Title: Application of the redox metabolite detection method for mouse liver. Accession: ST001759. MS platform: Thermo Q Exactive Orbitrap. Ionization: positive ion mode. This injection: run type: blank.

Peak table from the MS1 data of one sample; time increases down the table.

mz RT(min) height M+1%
131.118 9.70 2.5e4 -
380.337 9.70 2.5e4 -
139.988 9.70 2.2e4 -
518.432 9.70 2.1e4 -
175.112 9.70 2.0e4 -
202.144 9.72 2.7e4 -
200.173 9.72 2.2e4 -
422.338 9.75 2.2e4 -
164.981 9.75 2.1e4 -
255.232 9.75 2.0e4 -
155.047 9.77 2.4e4 -
205.143 9.77 2.0e4 -
230.140 9.80 2.6e4 -
116.002 9.80 2.6e4 -
306.300 9.80 2.2e4 -
145.122 9.80 2.2e4 -
556.441 9.82 2.9e4 -
173.117 9.82 2.5e4 -
306.264 9.82 2.5e4 -
214.253 9.82 2.2e4 -
281.983 9.82 2.2e4 -
225.185 9.82 1.8e4 -
158.913 9.85 2.6e4 -
111.055 9.85 2.6e4 -
115.123 9.85 2.4e4 -
139.087 9.85 2.4e4 -
445.120 9.85 2.2e4 -
103.956 9.85 2.1e4 -
209.103 9.85 2.0e4 -
240.906 9.87 2.4e4 -
129.139 9.87 2.1e4 -
291.253 9.87 2.0e4 -
152.107 9.87 2.0e4 -
708.487 9.90 3.1e4 -
278.862 9.90 2.9e4 -
238.180 9.90 2.8e4 -
123.092 9.90 2.8e4 -
182.165 9.90 2.4e4 -
193.122 9.90 2.4e4 -
336.105 9.90 2.1e4 -
204.123 9.90 2.1e4 -
268.893 9.90 2.1e4 -
472.340 9.90 2.0e4 -
364.342 9.90 1.7e4 -
117.139 9.92 2.9e4 -
308.279 9.92 2.9e4 -
89.071 9.92 2.3e4 -
258.929 9.92 2.3e4 -
146.118 9.92 2.2e4 -
130.050 9.92 1.8e4 -
340.268 9.95 2.6e4 -
309.227 9.95 2.5e4 -
166.061 9.95 2.3e4 -
600.519 9.95 2.0e4 -
230.175 9.97 3.1e4 -
154.086 9.97 3.1e4 -
135.081 9.97 3.1e4 -
170.154 9.97 2.4e4 -
338.341 9.97 2.3e4 -
171.993 9.97 2.2e4 -
216.907 9.97 2.1e4 -
157.170 10.00 2.9e4 -
346.031 10.00 2.8e4 -
178.131 10.00 2.8e4 -
249.206 10.00 2.4e4 -
165.087 10.03 2.9e4 -
254.994 10.03 2.4e4 -
202.144 10.03 2.1e4 -
251.047 10.03 1.8e4 -
222.911 10.11 2.9e4 -
208.133 10.11 2.6e4 -
369.428 10.11 2.5e4 -
136.062 10.14 2.9e4 -
305.268 10.14 2.5e4 -
223.096 10.22 2.2e4 -
225.196 10.25 2.7e4 -
171.960 10.25 1.9e4 -
156.102 10.29 3.1e4 -
157.170 10.29 3.0e4 -
178.131 10.29 2.6e4 -
346.032 10.29 2.4e4 -
167.082 10.29 2.1e4 -
304.937 10.33 2.9e4 -
138.091 10.33 2.8e4 -
468.389 10.33 2.6e4 -
314.147 10.33 2.4e4 -
143.040 10.36 3.0e4 -
289.274 10.36 2.9e4 -
189.149 10.36 2.8e4 -
471.105 10.36 2.6e4 -
198.113 10.36 2.5e4 -
279.180 10.36 2.0e4 -
424.363 10.40 3.0e4 -
362.211 10.40 2.8e4 -
116.002 10.40 2.5e4 -
199.930 10.40 2.5e4 -
251.070 10.40 2.5e4 -
157.122 10.40 2.2e4 -
185.154 10.44 3.0e4 -
210.170 10.44 2.8e4 -
